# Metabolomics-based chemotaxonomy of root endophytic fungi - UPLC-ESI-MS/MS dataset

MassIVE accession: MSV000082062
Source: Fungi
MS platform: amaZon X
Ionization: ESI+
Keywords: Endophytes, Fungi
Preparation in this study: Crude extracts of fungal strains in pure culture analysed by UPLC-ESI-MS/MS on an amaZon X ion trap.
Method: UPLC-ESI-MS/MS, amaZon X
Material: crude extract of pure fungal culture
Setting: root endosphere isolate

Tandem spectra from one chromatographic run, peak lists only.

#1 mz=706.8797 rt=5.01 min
* mz 380.1570 intens 6
* mz 398.1489 intens 31
* mz 399.1475 intens 11
* mz 560.2727 intens 100
* mz 560.4718 intens 10
* mz 561.2469 intens 37
* mz 561.4575 intens 4
* mz 562.2667 intens 9

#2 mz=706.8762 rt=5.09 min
* mz 366.1846 intens 2
* mz 380.1067 intens 7
* mz 398.1557 intens 41
* mz 399.1688 intens 12
* mz 400.1668 intens 2
* mz 560.2748 intens 100
* mz 560.4508 intens 17
* mz 561.2758 intens 46
* mz 561.4547 intens 4
* mz 562.2898 intens 9
* mz 705.3121 intens 4

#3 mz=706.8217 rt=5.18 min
* mz 366.1534 intens 3
* mz 380.1323 intens 2
* mz 398.1795 intens 29
* mz 399.1647 intens 13
* mz 400.0366 intens 2
* mz 560.2583 intens 100
* mz 560.4097 intens 12
* mz 561.3057 intens 37
* mz 561.5275 intens 3
* mz 562.2705 intens 7

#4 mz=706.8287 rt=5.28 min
* mz 328.9285 intens 4
* mz 379.9896 intens 4
* mz 398.1414 intens 39
* mz 399.1923 intens 8
* mz 464.0545 intens 3
* mz 517.1160 intens 3
* mz 530.0844 intens 3
* mz 560.2487 intens 100
* mz 560.5477 intens 3
* mz 561.2291 intens 47
* mz 561.5726 intens 4
* mz 562.3489 intens 10
* mz 586.3091 intens 5
* mz 616.2725 intens 2

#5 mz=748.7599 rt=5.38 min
* mz 368.1780 intens 23
* mz 398.1124 intens 82
* mz 399.1009 intens 38
* mz 426.1087 intens 20
* mz 560.1759 intens 77
* mz 561.2794 intens 19
* mz 588.3269 intens 92
* mz 590.2418 intens 31
* mz 602.4066 intens 35
* mz 603.2764 intens 26
* mz 688.3610 intens 100
* mz 689.5076 intens 54
* mz 729.2850 intens 28
* mz 729.8656 intens 27

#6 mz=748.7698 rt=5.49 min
* mz 353.7730 intens 35
* mz 382.8661 intens 82
* mz 385.8033 intens 49
* mz 450.9530 intens 100
* mz 556.1183 intens 40
* mz 588.1376 intens 82
* mz 588.3732 intens 58
* mz 589.3344 intens 71
* mz 690.1150 intens 31
* mz 714.1720 intens 49
* mz 729.1969 intens 49
* mz 730.0615 intens 42
* mz 730.3072 intens 70
* mz 731.1473 intens 41

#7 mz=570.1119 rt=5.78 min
* mz 206.9579 intens 7
* mz 302.9905 intens 23
* mz 353.9594 intens 16
* mz 382.0222 intens 49
* mz 458.7990 intens 5
* mz 485.8304 intens 3
* mz 512.1148 intens 8
* mz 512.7920 intens 17
* mz 514.8969 intens 100
* mz 521.0225 intens 28
* mz 523.9905 intens 28
* mz 528.8032 intens 11
* mz 537.0515 intens 9
* mz 541.8971 intens 26

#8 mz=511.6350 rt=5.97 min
* mz 344.9590 intens 4
* mz 382.9281 intens 5
* mz 403.0226 intens 5
* mz 403.3384 intens 5
* mz 436.0009 intens 6
* mz 440.9280 intens 5
* mz 442.9552 intens 4
* mz 453.1231 intens 11
* mz 477.2263 intens 5
* mz 483.2405 intens 6
* mz 483.8968 intens 4
* mz 493.0658 intens 100
* mz 494.0594 intens 20
* mz 495.2100 intens 20

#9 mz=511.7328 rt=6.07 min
* mz 271.0218 intens 14
* mz 317.0583 intens 15
* mz 332.9163 intens 8
* mz 386.9946 intens 100
* mz 422.9909 intens 11
* mz 425.0000 intens 14
* mz 439.0224 intens 15
* mz 441.0424 intens 26
* mz 450.9657 intens 9
* mz 454.9013 intens 15
* mz 464.9943 intens 16
* mz 493.0468 intens 9
* mz 494.0449 intens 11
* mz 495.0913 intens 89

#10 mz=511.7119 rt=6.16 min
* mz 306.8653 intens 12
* mz 386.9862 intens 100
* mz 402.8643 intens 7
* mz 453.9599 intens 15
* mz 454.9595 intens 27
* mz 465.1298 intens 51
* mz 467.0092 intens 38
* mz 471.8968 intens 25
* mz 483.0219 intens 18
* mz 492.9589 intens 15
* mz 493.1537 intens 17
* mz 493.3455 intens 9
* mz 493.9177 intens 20
* mz 494.9892 intens 66

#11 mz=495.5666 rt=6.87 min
* mz 280.8015 intens 7
* mz 283.2098 intens 19
* mz 316.8301 intens 4
* mz 387.1137 intens 30
* mz 397.9542 intens 4
* mz 425.1457 intens 12
* mz 460.1773 intens 11
* mz 467.1467 intens 23
* mz 476.9930 intens 100
* mz 479.1718 intens 64

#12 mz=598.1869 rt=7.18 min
* mz 183.8967 intens 6
* mz 344.6925 intens 7
* mz 366.8419 intens 6
* mz 369.2195 intens 8
* mz 374.4610 intens 11
* mz 539.8031 intens 7
* mz 554.8267 intens 87
* mz 555.0981 intens 11
* mz 555.9165 intens 100
* mz 556.9288 intens 11
* mz 567.8861 intens 8
* mz 568.8972 intens 21
* mz 569.9038 intens 39
* mz 570.9249 intens 10

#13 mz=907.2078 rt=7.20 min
* mz 461.9726 intens 7
* mz 463.0970 intens 53
* mz 464.1135 intens 13
* mz 465.1019 intens 100
* mz 466.0053 intens 16
* mz 843.0860 intens 7
* mz 843.4440 intens 10
* mz 844.1440 intens 12
* mz 869.2151 intens 7
* mz 872.3737 intens 8
* mz 887.2271 intens 17
* mz 888.3101 intens 25
* mz 889.3688 intens 32
* mz 890.3158 intens 11

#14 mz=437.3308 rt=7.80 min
* mz 176.9902 intens 8
* mz 242.9593 intens 4
* mz 245.0217 intens 4
* mz 257.2094 intens 12
* mz 264.9592 intens 8
* mz 278.7714 intens 3
* mz 291.0206 intens 3
* mz 302.9763 intens 100
* mz 304.0218 intens 5
* mz 309.0541 intens 14
* mz 333.0843 intens 10
* mz 346.9280 intens 9
* mz 393.0851 intens 4
* mz 420.0532 intens 4

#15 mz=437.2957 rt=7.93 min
* mz 145.0529 intens 27
* mz 167.0840 intens 17
* mz 204.9594 intens 29
* mz 226.9689 intens 46
* mz 280.9935 intens 32
* mz 282.9898 intens 24
* mz 302.9292 intens 100
* mz 306.9596 intens 33
* mz 332.8344 intens 17
* mz 385.1154 intens 17
* mz 389.9248 intens 52
* mz 402.1149 intens 16
* mz 405.0220 intens 29
* mz 416.9995 intens 19

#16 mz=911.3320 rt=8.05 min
* mz 424.9975 intens 67
* mz 426.0726 intens 18
* mz 437.0184 intens 100
* mz 437.9903 intens 30
* mz 465.0551 intens 25
* mz 495.0305 intens 31
* mz 496.1013 intens 17
* mz 497.1122 intens 65
* mz 509.0263 intens 81
* mz 510.1204 intens 24
* mz 891.4845 intens 29
* mz 892.3293 intens 31
* mz 894.3108 intens 31
* mz 900.9708 intens 21

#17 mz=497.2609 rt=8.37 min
* mz 287.0527 intens 5
* mz 371.0270 intens 97
* mz 373.0412 intens 10
* mz 380.9277 intens 8
* mz 389.9283 intens 3
* mz 421.1387 intens 3
* mz 451.0221 intens 9
* mz 453.0219 intens 10
* mz 477.2099 intens 6
* mz 479.0887 intens 100
* mz 479.9887 intens 4
* mz 481.0849 intens 3

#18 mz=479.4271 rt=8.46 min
* mz 371.0352 intens 100
* mz 371.9811 intens 16
* mz 372.2676 intens 4
* mz 450.0227 intens 2
* mz 463.0847 intens 12

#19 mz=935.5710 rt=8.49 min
* mz 463.0735 intens 11
* mz 465.1114 intens 2
* mz 477.0368 intens 4
* mz 478.0647 intens 3
* mz 479.1044 intens 100
* mz 480.0653 intens 17
* mz 481.0991 intens 4
* mz 495.0876 intens 11
* mz 496.0093 intens 3
* mz 511.1811 intens 2
* mz 899.4113 intens 4
* mz 916.5002 intens 3
* mz 917.4900 intens 2
* mz 918.4473 intens 2

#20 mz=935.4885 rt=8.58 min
* mz 463.0271 intens 18
* mz 463.9733 intens 28
* mz 477.0172 intens 25
* mz 479.0762 intens 100
* mz 480.0387 intens 16
* mz 481.0963 intens 21
* mz 493.0291 intens 32
* mz 495.0471 intens 65
* mz 496.0257 intens 31
* mz 520.0533 intens 17
* mz 576.3048 intens 15
* mz 900.4067 intens 22
* mz 917.3995 intens 47
* mz 919.3367 intens 21

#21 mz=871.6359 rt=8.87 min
* mz 359.9280 intens 53
* mz 434.9804 intens 49
* mz 447.0391 intens 100
* mz 482.0224 intens 42
* mz 782.1896 intens 56
* mz 804.3043 intens 45
* mz 806.3347 intens 68
* mz 816.1229 intens 44
* mz 819.3065 intens 47
* mz 828.4724 intens 46
* mz 852.3792 intens 93
* mz 853.4945 intens 86
* mz 854.4135 intens 49
* mz 860.8395 intens 58

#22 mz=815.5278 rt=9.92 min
* mz 242.9282 intens 36
* mz 262.8662 intens 44
* mz 352.9597 intens 33
* mz 406.9281 intens 30
* mz 522.9542 intens 28
* mz 551.1528 intens 55
* mz 588.1437 intens 33
* mz 683.2407 intens 34
* mz 729.2584 intens 95
* mz 730.3704 intens 28
* mz 759.2984 intens 30
* mz 780.4304 intens 28
* mz 797.4317 intens 100
* mz 798.1367 intens 58

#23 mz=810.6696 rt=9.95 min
* mz 264.8661 intens 33
* mz 288.9292 intens 32
* mz 395.1064 intens 22
* mz 428.8969 intens 19
* mz 483.1629 intens 24
* mz 498.2245 intens 65
* mz 499.2755 intens 34
* mz 575.5538 intens 20
* mz 704.9596 intens 20
* mz 727.3024 intens 26
* mz 763.4572 intens 34
* mz 791.6011 intens 34
* mz 793.4741 intens 100
* mz 794.3160 intens 22

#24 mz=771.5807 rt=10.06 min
* mz 310.8968 intens 9
* mz 346.0534 intens 11
* mz 459.1156 intens 11
* mz 507.9602 intens 9
* mz 613.4599 intens 12
* mz 645.1468 intens 14
* mz 716.3062 intens 11
* mz 719.6472 intens 13
* mz 734.4970 intens 10
* mz 752.1082 intens 25
* mz 752.5192 intens 100
* mz 753.4663 intens 57
* mz 754.5777 intens 69
* mz 755.5179 intens 11

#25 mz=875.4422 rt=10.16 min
* mz 447.0764 intens 84
* mz 448.1156 intens 33
* mz 448.9604 intens 52
* mz 461.1847 intens 57
* mz 479.0530 intens 33
* mz 576.3979 intens 37
* mz 605.5867 intens 30
* mz 837.2417 intens 68
* mz 839.2428 intens 32
* mz 841.5760 intens 32
* mz 856.2431 intens 30
* mz 856.5107 intens 48
* mz 857.5051 intens 100
* mz 873.4305 intens 72

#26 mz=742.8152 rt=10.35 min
* mz 301.1559 intens 40
* mz 338.8344 intens 35
* mz 431.1157 intens 36
* mz 481.9771 intens 33
* mz 486.1694 intens 37
* mz 603.3599 intens 74
* mz 651.4601 intens 38
* mz 697.1781 intens 50
* mz 707.2725 intens 35
* mz 713.5472 intens 31
* mz 723.2893 intens 54
* mz 723.5462 intens 100
* mz 724.3647 intens 81
* mz 725.0850 intens 34

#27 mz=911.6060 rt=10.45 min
* mz 454.9362 intens 46
* mz 465.0121 intens 39
* mz 467.1028 intens 100
* mz 470.1528 intens 47
* mz 828.5510 intens 31
* mz 849.1787 intens 31
* mz 858.5721 intens 53
* mz 864.3922 intens 35
* mz 865.3036 intens 39
* mz 874.3749 intens 55
* mz 875.7128 intens 43
* mz 876.4435 intens 37
* mz 892.5249 intens 76
* mz 894.4821 intens 82

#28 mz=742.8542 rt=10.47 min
* mz 265.9598 intens 19
* mz 300.1714 intens 21
* mz 449.0530 intens 18
* mz 526.3348 intens 21
* mz 553.2095 intens 42
* mz 572.3348 intens 30
* mz 643.2340 intens 26
* mz 679.0227 intens 18
* mz 707.3965 intens 23
* mz 723.5422 intens 100
* mz 724.3945 intens 26
* mz 725.5858 intens 21
* mz 726.4529 intens 16
* mz 741.3024 intens 22

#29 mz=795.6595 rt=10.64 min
* mz 265.8344 intens 23
* mz 356.0217 intens 24
* mz 363.3033 intens 27
* mz 480.0404 intens 25
* mz 497.0846 intens 30
* mz 580.0220 intens 26
* mz 613.2184 intens 38
* mz 614.1714 intens 100
* mz 653.1783 intens 40
* mz 670.9907 intens 27
* mz 750.3345 intens 32
* mz 776.4590 intens 26
* mz 777.3015 intens 65
* mz 779.3970 intens 27

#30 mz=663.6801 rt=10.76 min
* mz 365.9593 intens 54
* mz 393.9285 intens 57
* mz 481.0390 intens 93
* mz 482.0800 intens 65
* mz 549.6075 intens 58
* mz 552.1547 intens 79
* mz 558.4908 intens 62
* mz 583.1019 intens 67
* mz 607.2885 intens 96
* mz 608.2728 intens 100
* mz 618.3032 intens 79
* mz 628.3865 intens 96
* mz 645.1471 intens 55
* mz 645.8994 intens 65

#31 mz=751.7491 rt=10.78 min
* mz 402.2720 intens 26
* mz 496.3655 intens 31
* mz 552.7308 intens 45
* mz 569.1442 intens 48
* mz 570.6439 intens 26
* mz 589.1687 intens 27
* mz 606.3448 intens 26
* mz 709.2427 intens 44
* mz 714.4536 intens 42
* mz 722.4472 intens 100
* mz 732.1476 intens 27
* mz 732.4516 intens 60
* mz 733.2811 intens 39
* mz 735.3554 intens 42

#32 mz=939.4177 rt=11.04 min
* mz 355.0422 intens 9
* mz 465.1063 intens 13
* mz 468.1687 intens 9
* mz 481.1038 intens 100
* mz 482.1104 intens 29
* mz 483.1317 intens 15
* mz 493.2335 intens 12
* mz 497.1118 intens 13
* mz 511.2866 intens 9
* mz 841.4762 intens 9
* mz 920.5226 intens 20
* mz 921.3400 intens 16
* mz 922.3300 intens 12
* mz 922.5891 intens 10

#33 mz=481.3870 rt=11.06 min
* mz 195.1725 intens 10
* mz 355.0002 intens 86
* mz 355.9273 intens 22
* mz 365.1153 intens 11
* mz 372.1157 intens 61
* mz 373.0176 intens 6
* mz 435.1166 intens 22
* mz 449.1149 intens 13
* mz 450.9287 intens 25
* mz 461.0844 intens 48
* mz 462.9921 intens 100
* mz 465.1263 intens 38

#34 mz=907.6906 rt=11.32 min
* mz 449.0654 intens 17
* mz 450.1198 intens 23
* mz 451.1526 intens 16
* mz 465.1013 intens 76
* mz 466.1953 intens 25
* mz 467.0915 intens 72
* mz 468.0224 intens 15
* mz 481.0452 intens 100
* mz 482.0900 intens 25
* mz 623.3765 intens 18
* mz 625.3324 intens 19
* mz 872.4792 intens 16
* mz 889.4363 intens 12
* mz 890.3267 intens 12

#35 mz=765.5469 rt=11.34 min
* mz 388.8804 intens 20
* mz 466.9280 intens 26
* mz 467.2053 intens 24
* mz 484.2477 intens 21
* mz 496.9740 intens 22
* mz 569.2350 intens 27
* mz 593.2153 intens 21
* mz 682.2983 intens 30
* mz 683.1297 intens 42
* mz 684.3181 intens 39
* mz 703.3980 intens 31
* mz 729.3387 intens 35
* mz 747.4667 intens 79
* mz 748.4772 intens 100

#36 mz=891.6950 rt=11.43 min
* mz 427.1938 intens 3
* mz 444.8261 intens 3
* mz 445.1823 intens 6
* mz 445.9362 intens 3
* mz 446.1731 intens 2
* mz 447.0700 intens 100
* mz 448.0447 intens 25
* mz 465.1025 intens 15
* mz 466.1233 intens 6
* mz 467.0989 intens 84
* mz 468.1049 intens 17
* mz 481.2133 intens 7
* mz 513.0533 intens 3
* mz 875.5405 intens 4

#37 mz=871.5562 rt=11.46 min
* mz 444.9296 intens 26
* mz 446.0874 intens 22
* mz 447.0582 intens 100
* mz 448.0309 intens 30
* mz 481.0313 intens 53
* mz 482.1466 intens 22
* mz 789.2416 intens 21
* mz 824.5142 intens 42
* mz 852.6777 intens 48
* mz 853.5024 intens 71
* mz 853.7158 intens 26
* mz 854.5359 intens 24
* mz 855.6401 intens 23
* mz 869.5067 intens 45

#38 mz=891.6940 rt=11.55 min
* mz 449.2672 intens 41
* mz 463.1617 intens 30
* mz 464.1420 intens 23
* mz 467.1220 intens 26
* mz 531.0630 intens 24
* mz 536.1049 intens 25
* mz 633.3553 intens 29
* mz 705.2721 intens 21
* mz 747.3658 intens 24
* mz 748.3615 intens 23
* mz 803.5237 intens 22
* mz 872.4677 intens 49
* mz 873.4826 intens 100
* mz 874.7350 intens 46

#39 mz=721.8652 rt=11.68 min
* mz 313.0924 intens 100
* mz 314.1476 intens 15
* mz 391.1111 intens 17
* mz 392.1273 intens 5
* mz 392.9855 intens 4
* mz 465.0374 intens 3
* mz 483.1673 intens 9
* mz 579.3604 intens 4
* mz 580.3206 intens 3
* mz 595.2614 intens 3
* mz 702.5558 intens 7
* mz 703.4747 intens 9
* mz 704.5274 intens 4
* mz 705.4642 intens 3

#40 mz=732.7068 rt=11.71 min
* mz 396.9454 intens 8
* mz 552.3531 intens 8
* mz 570.3531 intens 16
* mz 571.3558 intens 15
* mz 590.4803 intens 28
* mz 603.2719 intens 8
* mz 607.3065 intens 50
* mz 608.2424 intens 15
* mz 684.4409 intens 13
* mz 685.3764 intens 15
* mz 713.4922 intens 19
* mz 714.5187 intens 100
* mz 715.4520 intens 53
* mz 716.4551 intens 20

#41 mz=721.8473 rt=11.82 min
* mz 340.8969 intens 15
* mz 344.0944 intens 16
* mz 465.3292 intens 15
* mz 545.1665 intens 21
* mz 564.0956 intens 16
* mz 566.0532 intens 18
* mz 650.2805 intens 17
* mz 675.3278 intens 100
* mz 677.1190 intens 28
* mz 702.4760 intens 22
* mz 703.3560 intens 29
* mz 703.6669 intens 24
* mz 704.4301 intens 23
* mz 705.4221 intens 38

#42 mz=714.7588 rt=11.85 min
* mz 413.0445 intens 38
* mz 414.9713 intens 39
* mz 544.4337 intens 24
* mz 575.3750 intens 100
* mz 597.5532 intens 22
* mz 632.4305 intens 31
* mz 640.2664 intens 55
* mz 688.6223 intens 57
* mz 695.3339 intens 27
* mz 695.5162 intens 44
* mz 696.2707 intens 56
* mz 696.5228 intens 50
* mz 697.3441 intens 33
* mz 698.5681 intens 55

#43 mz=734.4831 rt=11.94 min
* mz 322.0222 intens 44
* mz 354.0226 intens 36
* mz 453.1695 intens 40
* mz 581.2410 intens 42
* mz 688.4617 intens 54
* mz 689.5926 intens 54
* mz 697.3951 intens 41
* mz 699.4659 intens 38
* mz 702.3596 intens 39
* mz 715.4172 intens 100
* mz 716.5146 intens 71
* mz 717.2584 intens 37
* mz 717.4929 intens 45
* mz 718.4193 intens 60

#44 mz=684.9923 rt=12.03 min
* mz 307.1363 intens 3
* mz 409.0532 intens 3
* mz 427.9586 intens 4
* mz 585.2439 intens 3
* mz 601.1852 intens 8
* mz 603.1360 intens 3
* mz 637.1787 intens 3
* mz 648.6017 intens 14
* mz 649.5551 intens 3
* mz 649.8080 intens 3
* mz 666.5815 intens 100
* mz 667.1584 intens 3
* mz 667.6137 intens 54
* mz 668.6171 intens 11

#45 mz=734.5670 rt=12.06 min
* mz 321.0662 intens 22
* mz 435.1774 intens 24
* mz 453.1075 intens 20
* mz 506.2305 intens 24
* mz 607.1519 intens 20
* mz 686.4324 intens 71
* mz 689.4995 intens 22
* mz 698.4940 intens 69
* mz 699.4882 intens 26
* mz 715.2889 intens 22
* mz 716.5267 intens 100
* mz 717.3589 intens 35
* mz 717.5621 intens 36
* mz 718.5391 intens 36

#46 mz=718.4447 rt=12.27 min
* mz 321.1783 intens 3
* mz 487.8968 intens 3
* mz 560.1467 intens 2
* mz 576.4095 intens 8
* mz 577.4457 intens 100
* mz 578.3726 intens 29
* mz 578.5590 intens 17
* mz 616.2363 intens 3
* mz 659.3514 intens 4
* mz 688.4231 intens 3
* mz 688.7067 intens 2
* mz 699.4206 intens 3
* mz 701.5312 intens 4
* mz 702.5909 intens 4

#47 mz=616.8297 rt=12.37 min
* mz 282.1100 intens 13
* mz 300.0057 intens 9
* mz 301.0721 intens 100
* mz 302.1542 intens 12
* mz 316.9905 intens 6
* mz 317.9878 intens 6
* mz 360.1103 intens 41
* mz 361.1300 intens 6
* mz 477.0241 intens 3
* mz 485.0528 intens 4
* mz 597.4286 intens 4
* mz 598.4313 intens 40
* mz 598.6686 intens 15
* mz 599.4071 intens 35

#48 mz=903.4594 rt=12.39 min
* mz 621.3737 intens 100
* mz 622.2431 intens 29
* mz 623.4040 intens 98
* mz 624.2836 intens 45
* mz 649.5221 intens 30
* mz 651.3249 intens 29
* mz 671.2502 intens 34
* mz 689.3043 intens 28
* mz 717.5112 intens 27
* mz 724.0222 intens 30
* mz 773.4432 intens 36
* mz 857.4381 intens 41
* mz 883.5241 intens 45
* mz 885.5834 intens 32

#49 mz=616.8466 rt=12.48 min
* mz 191.1471 intens 11
* mz 301.0858 intens 100
* mz 303.1389 intens 48
* mz 321.0946 intens 10
* mz 335.9804 intens 14
* mz 342.9284 intens 10
* mz 354.0570 intens 9
* mz 360.1946 intens 25
* mz 361.0959 intens 15
* mz 362.0496 intens 14
* mz 597.2668 intens 13
* mz 598.4783 intens 73
* mz 599.3920 intens 18
* mz 600.4825 intens 52

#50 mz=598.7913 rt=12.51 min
* mz 215.9577 intens 33
* mz 283.1071 intens 7
* mz 341.9703 intens 9
* mz 428.1104 intens 8
* mz 432.0785 intens 15
* mz 442.2156 intens 10
* mz 446.2715 intens 26
* mz 456.3862 intens 8
* mz 458.1843 intens 100
* mz 459.1862 intens 29
* mz 460.3944 intens 8
* mz 472.1491 intens 10
* mz 473.1500 intens 15
* mz 579.3175 intens 13

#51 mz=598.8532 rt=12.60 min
* mz 225.0533 intens 27
* mz 254.0842 intens 28
* mz 264.1779 intens 32
* mz 296.0219 intens 27
* mz 348.1781 intens 31
* mz 364.0531 intens 58
* mz 446.2008 intens 36
* mz 458.1738 intens 100
* mz 459.1184 intens 42
* mz 459.2713 intens 43
* mz 472.3343 intens 32
* mz 474.2978 intens 57
* mz 564.1158 intens 39
* mz 568.3352 intens 26

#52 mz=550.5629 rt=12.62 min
* mz 282.1370 intens 9
* mz 283.1415 intens 2
* mz 294.1313 intens 100
* mz 295.1072 intens 15
* mz 296.1547 intens 2
* mz 300.1548 intens 22
* mz 301.1617 intens 4
* mz 532.4122 intens 10
* mz 533.4781 intens 3

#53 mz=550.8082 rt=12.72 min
* mz 266.1641 intens 4
* mz 282.1106 intens 6
* mz 294.1545 intens 100
* mz 295.0939 intens 14
* mz 296.1329 intens 27
* mz 297.0616 intens 5
* mz 299.2356 intens 3
* mz 300.1379 intens 29
* mz 504.5537 intens 3
* mz 515.2094 intens 5
* mz 532.1962 intens 2
* mz 532.4037 intens 3
* mz 533.2889 intens 7
* mz 534.4081 intens 4

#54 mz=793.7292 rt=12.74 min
* mz 467.0699 intens 18
* mz 494.9607 intens 14
* mz 513.2352 intens 100
* mz 514.2131 intens 25
* mz 538.2591 intens 13
* mz 621.4039 intens 40
* mz 622.4244 intens 18
* mz 710.3768 intens 20
* mz 711.3506 intens 33
* mz 774.1459 intens 18
* mz 774.5129 intens 47
* mz 775.4479 intens 47
* mz 776.5372 intens 35
* mz 777.4191 intens 13

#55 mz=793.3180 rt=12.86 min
* mz 381.1247 intens 83
* mz 382.1411 intens 39
* mz 433.1287 intens 43
* mz 434.0653 intens 15
* mz 513.1600 intens 100
* mz 514.1511 intens 15
* mz 621.4281 intens 26
* mz 623.4370 intens 19
* mz 709.3049 intens 22
* mz 710.2410 intens 15
* mz 711.3610 intens 16
* mz 773.3756 intens 34
* mz 774.4210 intens 21
* mz 775.4615 intens 19

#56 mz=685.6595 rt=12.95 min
* mz 391.0855 intens 4
* mz 405.0365 intens 6
* mz 418.1346 intens 5
* mz 458.2832 intens 4
* mz 557.2302 intens 4
* mz 630.5504 intens 3
* mz 638.5290 intens 55
* mz 639.5265 intens 33
* mz 648.4487 intens 6
* mz 666.6171 intens 100
* mz 667.6093 intens 36
* mz 667.7821 intens 6
* mz 668.5464 intens 89
* mz 669.5244 intens 47

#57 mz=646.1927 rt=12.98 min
* mz 234.8568 intens 8
* mz 290.9278 intens 28
* mz 328.8683 intens 14
* mz 346.9512 intens 22
* mz 385.0940 intens 53
* mz 386.0635 intens 23
* mz 403.0859 intens 9
* mz 441.0740 intens 100
* mz 442.0656 intens 28
* mz 535.0886 intens 9
* mz 565.2107 intens 10
* mz 591.3404 intens 60
* mz 592.2669 intens 12
* mz 629.3367 intens 8

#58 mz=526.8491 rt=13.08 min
* mz 270.1194 intens 100
* mz 271.1358 intens 19
* mz 282.0985 intens 7
* mz 300.1404 intens 15
* mz 301.2040 intens 4
* mz 508.1966 intens 2
* mz 509.3750 intens 4

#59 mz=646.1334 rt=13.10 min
* mz 234.8988 intens 22
* mz 329.0219 intens 24
* mz 346.9700 intens 11
* mz 376.2444 intens 7
* mz 385.0303 intens 46
* mz 441.0724 intens 100
* mz 441.9944 intens 9
* mz 515.1780 intens 6
* mz 535.1942 intens 7
* mz 544.3663 intens 6
* mz 565.1104 intens 68
* mz 591.2903 intens 52
* mz 592.2921 intens 19
* mz 629.3814 intens 9

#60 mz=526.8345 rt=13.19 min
* mz 265.2105 intens 3
* mz 268.1777 intens 3
* mz 270.1073 intens 100
* mz 271.0292 intens 19
* mz 282.0219 intens 2
* mz 282.2124 intens 2
* mz 299.0851 intens 4
* mz 300.1281 intens 26
* mz 300.9907 intens 5
* mz 314.1478 intens 8
* mz 508.3491 intens 6
* mz 509.4279 intens 2

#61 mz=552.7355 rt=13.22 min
* mz 233.0217 intens 6
* mz 247.2096 intens 5
* mz 270.1293 intens 8
* mz 282.0764 intens 8
* mz 296.1274 intens 100
* mz 297.1612 intens 17
* mz 298.1444 intens 8
* mz 300.0838 intens 18
* mz 487.9286 intens 3
* mz 493.0558 intens 4
* mz 507.1782 intens 4
* mz 534.4330 intens 6
* mz 535.3012 intens 15
* mz 536.4678 intens 5

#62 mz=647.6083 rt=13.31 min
* mz 234.9033 intens 9
* mz 272.9047 intens 5
* mz 290.9969 intens 9
* mz 328.9924 intens 11
* mz 329.9758 intens 5
* mz 346.9281 intens 16
* mz 385.0654 intens 20
* mz 441.0869 intens 100
* mz 442.0979 intens 24
* mz 535.1324 intens 8
* mz 570.1470 intens 6
* mz 591.2888 intens 32
* mz 592.3505 intens 11
* mz 628.6072 intens 9

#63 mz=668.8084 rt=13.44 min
* mz 283.1065 intens 72
* mz 284.1083 intens 23
* mz 294.0842 intens 4
* mz 311.1414 intens 100
* mz 312.2050 intens 20
* mz 334.2282 intens 7
* mz 334.9680 intens 7
* mz 335.1729 intens 3
* mz 391.0681 intens 11
* mz 562.4325 intens 4
* mz 585.2861 intens 3
* mz 625.4592 intens 3
* mz 650.3046 intens 3
* mz 651.4443 intens 3

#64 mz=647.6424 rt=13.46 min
* mz 178.8343 intens 14
* mz 328.9427 intens 40
* mz 335.9908 intens 14
* mz 384.9743 intens 54
* mz 441.0419 intens 100
* mz 442.2055 intens 39
* mz 503.0217 intens 15
* mz 507.1998 intens 29
* mz 565.1727 intens 19
* mz 591.3131 intens 40
* mz 592.1250 intens 28
* mz 603.3510 intens 20
* mz 628.5421 intens 14
* mz 630.3582 intens 27

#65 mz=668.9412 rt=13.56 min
* mz 283.2833 intens 79
* mz 311.2021 intens 100
* mz 312.0643 intens 42
* mz 328.2127 intens 20
* mz 329.8969 intens 30
* mz 330.9941 intens 31
* mz 333.0222 intens 25
* mz 335.1507 intens 48
* mz 356.1166 intens 18
* mz 411.0644 intens 39
* mz 412.9599 intens 29
* mz 485.0532 intens 20
* mz 531.2629 intens 16
* mz 651.2800 intens 27

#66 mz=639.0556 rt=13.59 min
* mz 194.9280 intens 18
* mz 283.1371 intens 48
* mz 283.9908 intens 12
* mz 285.1128 intens 12
* mz 311.0908 intens 100
* mz 312.1783 intens 21
* mz 356.1802 intens 15
* mz 375.0531 intens 11
* mz 410.2405 intens 12
* mz 505.1154 intens 13
* mz 601.3038 intens 17
* mz 619.5535 intens 11
* mz 622.2096 intens 11
* mz 637.3657 intens 16

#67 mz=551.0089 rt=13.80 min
* mz 190.1814 intens 3
* mz 247.0532 intens 9
* mz 294.9593 intens 3
* mz 296.0849 intens 14
* mz 296.3429 intens 9
* mz 298.1922 intens 100
* mz 299.2318 intens 30
* mz 300.1696 intens 21
* mz 448.1773 intens 3
* mz 495.3026 intens 4
* mz 506.8364 intens 6
* mz 516.1479 intens 3
* mz 532.3972 intens 2
* mz 533.3031 intens 10

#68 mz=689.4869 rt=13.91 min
* mz 335.1155 intens 11
* mz 339.0445 intens 10
* mz 405.0843 intens 10
* mz 440.9283 intens 9
* mz 519.1471 intens 9
* mz 545.3038 intens 9
* mz 549.4300 intens 18
* mz 559.3125 intens 10
* mz 571.3340 intens 9
* mz 602.5841 intens 13
* mz 606.7408 intens 9
* mz 654.0873 intens 9
* mz 687.3821 intens 15
* mz 689.4775 intens 100

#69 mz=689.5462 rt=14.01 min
* mz 324.9199 intens 100
* mz 327.0219 intens 35
* mz 338.9357 intens 76
* mz 409.0027 intens 49
* mz 435.3656 intens 47
* mz 495.0848 intens 57
* mz 505.3346 intens 36
* mz 547.3054 intens 51
* mz 623.4916 intens 29
* mz 631.3806 intens 32
* mz 634.3969 intens 40
* mz 646.5549 intens 48
* mz 670.3990 intens 62
* mz 672.4393 intens 71

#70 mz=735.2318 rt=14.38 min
* mz 385.1247 intens 33
* mz 386.0816 intens 12
* mz 501.1825 intens 94
* mz 502.2245 intens 25
* mz 503.2161 intens 6
* mz 517.2234 intens 6
* mz 519.2277 intens 70
* mz 520.2448 intens 19
* mz 652.7746 intens 12
* mz 653.2922 intens 100
* mz 654.3248 intens 44
* mz 655.2567 intens 13
* mz 731.4610 intens 6
* mz 733.4487 intens 6

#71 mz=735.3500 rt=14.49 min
* mz 342.2092 intens 20
* mz 478.0705 intens 22
* mz 502.1501 intens 28
* mz 503.1597 intens 28
* mz 520.2304 intens 30
* mz 546.2849 intens 18
* mz 653.9307 intens 27
* mz 654.3294 intens 68
* mz 655.3517 intens 24
* mz 686.3884 intens 21
* mz 705.5223 intens 28
* mz 716.5628 intens 100
* mz 717.5412 intens 51
* mz 733.4733 intens 72

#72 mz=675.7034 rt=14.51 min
* mz 267.9593 intens 44
* mz 296.9592 intens 42
* mz 369.1156 intens 59
* mz 388.9949 intens 66
* mz 418.9254 intens 93
* mz 432.1158 intens 30
* mz 504.1559 intens 40
* mz 542.2408 intens 37
* mz 604.3361 intens 30
* mz 630.4861 intens 30
* mz 631.4182 intens 37
* mz 657.5221 intens 42
* mz 658.5533 intens 55
* mz 659.3989 intens 100

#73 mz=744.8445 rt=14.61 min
* mz 553.1469 intens 4
* mz 607.3412 intens 17
* mz 608.2618 intens 4
* mz 662.9460 intens 5
* mz 663.3056 intens 100
* mz 663.4874 intens 12
* mz 664.3659 intens 70
* mz 664.8841 intens 2
* mz 665.2321 intens 12
* mz 665.4110 intens 8
* mz 666.2443 intens 3
* mz 666.6193 intens 3

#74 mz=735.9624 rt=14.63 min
* mz 519.1835 intens 3
* mz 533.1903 intens 6
* mz 652.7183 intens 2
* mz 653.4222 intens 100
* mz 654.3288 intens 65
* mz 655.3248 intens 15
* mz 656.4067 intens 3

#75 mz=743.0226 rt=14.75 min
* mz 607.2826 intens 10
* mz 607.6163 intens 2
* mz 608.3182 intens 5
* mz 663.3620 intens 100
* mz 663.8274 intens 3
* mz 664.3154 intens 26

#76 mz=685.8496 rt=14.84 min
* mz 194.9596 intens 88
* mz 335.0536 intens 49
* mz 350.9905 intens 47
* mz 402.9579 intens 19
* mz 428.1781 intens 37
* mz 460.1778 intens 44
* mz 602.2411 intens 29
* mz 603.3588 intens 63
* mz 603.5590 intens 44
* mz 605.2399 intens 31
* mz 639.2708 intens 21
* mz 641.3615 intens 9
* mz 642.1779 intens 100
* mz 666.6689 intens 34

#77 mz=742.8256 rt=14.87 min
* mz 551.2314 intens 2
* mz 607.2628 intens 14
* mz 608.3109 intens 13
* mz 663.3665 intens 100
* mz 663.8185 intens 3
* mz 664.3611 intens 48
* mz 665.4023 intens 5

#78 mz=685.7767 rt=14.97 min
* mz 278.9594 intens 95
* mz 374.9597 intens 52
* mz 410.0844 intens 58
* mz 428.0469 intens 96
* mz 460.0659 intens 61
* mz 531.4288 intens 56
* mz 555.2407 intens 59
* mz 556.2088 intens 44
* mz 559.0841 intens 52
* mz 615.3031 intens 67
* mz 622.5529 intens 57
* mz 632.4598 intens 100
* mz 666.3364 intens 46
* mz 667.0568 intens 52

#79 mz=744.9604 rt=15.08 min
* mz 468.9420 intens 5
* mz 490.3030 intens 6
* mz 603.3962 intens 4
* mz 607.4594 intens 4
* mz 608.1580 intens 9
* mz 614.5219 intens 9
* mz 663.0885 intens 4
* mz 663.4312 intens 10
* mz 664.4002 intens 100
* mz 665.3507 intens 21
* mz 666.3768 intens 8
* mz 695.6160 intens 6
* mz 701.4907 intens 6
* mz 725.4519 intens 6

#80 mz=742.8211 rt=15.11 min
* mz 461.1469 intens 2
* mz 524.2411 intens 2
* mz 585.3978 intens 2
* mz 600.5033 intens 2
* mz 607.2430 intens 12
* mz 608.3260 intens 13
* mz 609.2960 intens 4
* mz 663.3318 intens 100
* mz 663.8557 intens 3
* mz 664.3348 intens 40
* mz 665.3705 intens 5

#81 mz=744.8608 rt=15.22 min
* mz 461.2418 intens 8
* mz 487.2091 intens 6
* mz 489.1170 intens 8
* mz 513.8968 intens 8
* mz 543.0844 intens 4
* mz 608.2638 intens 25
* mz 663.0217 intens 6
* mz 663.4602 intens 8
* mz 663.7698 intens 6
* mz 664.0343 intens 14
* mz 664.3697 intens 100
* mz 665.2772 intens 21
* mz 667.3656 intens 9
* mz 742.9287 intens 7

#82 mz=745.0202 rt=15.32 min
* mz 265.0529 intens 23
* mz 375.8969 intens 11
* mz 489.3651 intens 13
* mz 539.0845 intens 24
* mz 582.4586 intens 12
* mz 663.2488 intens 11
* mz 664.1380 intens 15
* mz 664.3650 intens 100
* mz 665.3552 intens 83
* mz 686.7094 intens 23
* mz 697.5842 intens 18
* mz 707.3032 intens 18
* mz 725.2715 intens 9
* mz 743.3381 intens 47

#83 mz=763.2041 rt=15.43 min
* mz 414.0891 intens 17
* mz 529.2473 intens 14
* mz 530.0784 intens 76
* mz 530.3098 intens 28
* mz 544.2242 intens 15
* mz 546.9622 intens 17
* mz 547.2250 intens 22
* mz 548.1555 intens 34
* mz 548.4004 intens 19
* mz 679.2206 intens 18
* mz 681.4850 intens 18
* mz 682.2946 intens 100
* mz 683.1026 intens 14
* mz 683.3938 intens 25

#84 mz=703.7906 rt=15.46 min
* mz 279.9592 intens 30
* mz 337.0670 intens 26
* mz 338.9457 intens 100
* mz 339.9163 intens 38
* mz 376.1158 intens 31
* mz 388.9227 intens 36
* mz 449.0503 intens 31
* mz 463.0707 intens 24
* mz 495.1405 intens 28
* mz 535.2094 intens 28
* mz 563.2258 intens 49
* mz 621.3900 intens 47
* mz 622.2272 intens 34
* mz 686.6469 intens 28

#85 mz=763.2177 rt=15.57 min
* mz 273.0530 intens 48
* mz 482.0663 intens 100
* mz 483.0530 intens 32
* mz 492.1782 intens 36
* mz 530.3698 intens 32
* mz 582.5231 intens 31
* mz 629.4909 intens 29
* mz 632.1466 intens 28
* mz 679.2719 intens 67
* mz 680.7154 intens 30
* mz 681.4919 intens 31
* mz 682.3203 intens 53
* mz 688.4905 intens 33
* mz 744.5370 intens 71

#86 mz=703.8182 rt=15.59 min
* mz 250.9342 intens 41
* mz 262.9280 intens 40
* mz 334.9905 intens 34
* mz 336.9256 intens 51
* mz 338.9145 intens 100
* mz 419.3083 intens 36
* mz 420.9814 intens 46
* mz 615.3342 intens 35
* mz 621.2102 intens 86
* mz 621.4082 intens 40
* mz 622.3652 intens 56
* mz 627.4908 intens 45
* mz 641.1157 intens 54
* mz 650.5217 intens 45

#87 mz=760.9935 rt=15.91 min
* mz 548.1803 intens 5
* mz 561.0792 intens 6
* mz 621.3345 intens 3
* mz 625.3046 intens 6
* mz 677.4767 intens 14
* mz 678.2720 intens 5
* mz 679.1221 intens 8
* mz 679.3937 intens 5
* mz 680.4832 intens 11
* mz 681.4339 intens 100
* mz 682.0667 intens 14
* mz 682.3221 intens 19
* mz 682.4666 intens 8
* mz 683.3181 intens 5

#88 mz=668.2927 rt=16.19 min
* mz 286.8077 intens 3
* mz 586.3002 intens 29
* mz 587.3103 intens 100
* mz 588.3997 intens 21

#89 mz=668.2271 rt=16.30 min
* mz 227.0215 intens 9
* mz 303.0532 intens 10
* mz 342.1158 intens 7
* mz 364.0531 intens 14
* mz 476.4928 intens 12
* mz 578.5219 intens 12
* mz 578.7166 intens 7
* mz 586.3827 intens 74
* mz 587.4016 intens 100
* mz 588.2576 intens 37
* mz 597.3031 intens 10
* mz 625.3661 intens 14
* mz 631.2718 intens 14
* mz 634.4595 intens 15
